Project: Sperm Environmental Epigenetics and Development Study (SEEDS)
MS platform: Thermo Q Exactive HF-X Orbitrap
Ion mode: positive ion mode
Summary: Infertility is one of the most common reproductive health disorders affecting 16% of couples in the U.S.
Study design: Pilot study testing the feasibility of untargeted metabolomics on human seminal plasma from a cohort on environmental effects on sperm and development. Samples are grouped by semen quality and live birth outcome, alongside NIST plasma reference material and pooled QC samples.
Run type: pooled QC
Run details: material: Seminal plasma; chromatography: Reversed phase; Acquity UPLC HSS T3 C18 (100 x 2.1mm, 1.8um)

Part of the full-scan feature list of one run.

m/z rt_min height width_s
83.2999 10.39 7.5e6 5
418.1435 10.39 6.2e6 5
129.0699 10.39 6.0e6 5
389.1718 10.39 5.9e6 5
93.2985 10.39 5.8e6 5
349.2006 10.39 5.5e6 5
387.1252 10.39 5.4e6 5
78.7973 10.39 5.4e6 5
269.1898 10.39 5.3e6 4
217.1222 10.39 5.3e6 5
91.0543 10.39 5.2e6 5
185.0961 10.39 4.9e6 5
83.3007 10.39 4.8e6 5
203.1065 10.39 4.7e6 5
171.0804 10.39 4.6e6 5
201.1274 10.39 4.6e6 5
128.0621 10.39 4.4e6 5
143.0856 10.39 3.7e6 5
237.1272 10.39 3.7e6 5
173.0961 10.39 3.5e6 5
145.1012 10.39 3.5e6 5
219.1379 10.39 3.4e6 5
187.1117 10.39 3.4e6 5
145.0649 10.39 3.4e6 5
386.1171 10.39 3.3e6 5
105.0699 10.39 3.2e6 5
199.1118 10.39 3.1e6 5
117.0699 10.39 3.0e6 5
215.1066 10.39 3.0e6 4
159.0805 10.39 3.0e6 5
171.1168 10.39 2.8e6 5
155.0856 10.39 2.7e6 5
287.2003 10.39 2.7e6 5
409.1316 10.39 2.7e6 5
115.0543 10.39 2.6e6 5
133.0648 10.39 2.5e6 5
131.0856 10.39 2.4e6 5
141.0699 10.39 2.3e6 5
107.0492 10.39 2.3e6 5
185.1325 10.39 2.3e6 5
191.1065 10.39 2.3e6 5
157.1013 10.39 2.2e6 5
435.1689 10.39 2.2e6 5
404.1386 10.39 2.2e6 5
436.1541 10.39 2.2e6 5
123.0805 10.39 2.1e6 7
147.0805 10.39 2.1e6 5
94.0414 10.39 2.0e6 5
189.1274 10.39 2.0e6 5
159.1169 10.39 1.8e6 5
149.0962 10.39 1.6e6 7
109.0649 10.39 1.6e6 5
161.0961 10.39 1.6e6 5
404.1279 10.39 1.5e6 7
121.0648 10.39 1.5e6 5
439.1623 10.39 1.5e6 5
427.1595 10.39 1.5e6 5
271.1691 10.39 1.5e6 5
357.2246 10.39 1.3e6 5
450.1699 10.39 1.3e6 5
107.0856 10.39 1.2e6 5
133.1013 10.39 1.2e6 5
93.0699 10.39 1.1e6 5
119.0857 10.39 1.0e6 7
205.1223 10.39 1.0e6 5
677.3647 10.42 1.3e6 9
394.2587 10.44 7.2e6 4
345.1672 10.46 1.3e6 6
116.9840 10.46 1.2e6 84
459.2391 10.46 8.1e5 12
166.9849 10.49 2.7e7 24
132.9583 10.49 1.2e7 20
421.2559 10.49 5.2e6 6
241.1409 10.49 3.6e6 6
345.2422 10.49 3.6e6 5
193.1200 10.49 2.8e6 6
209.1148 10.49 2.2e6 6
201.1485 10.49 1.3e6 6
177.0887 10.49 8.7e5 5
237.1596 10.51 1.2e6 6
473.9148 10.51 9.4e5 9
406.2587 10.54 1.3e6 5
236.0716 10.57 1.0e7 5
389.1933 10.57 3.6e6 6
403.2113 10.57 2.9e6 6
421.2220 10.57 2.3e6 5
314.2324 10.57 1.5e6 8
359.2215 10.59 2.1e7 6
405.2247 10.59 2.0e7 6
341.2110 10.59 1.2e7 6
377.2317 10.59 9.1e6 6
246.2427 10.59 7.5e6 4
214.0896 10.59 6.6e6 6
297.1848 10.59 5.9e6 7
365.2322 10.59 5.5e6 8
433.1898 10.59 4.7e6 5
323.2004 10.59 4.4e6 5
421.1897 10.59 2.0e6 6
347.2215 10.59 1.6e6 8
94.0414 10.59 8.9e5 12
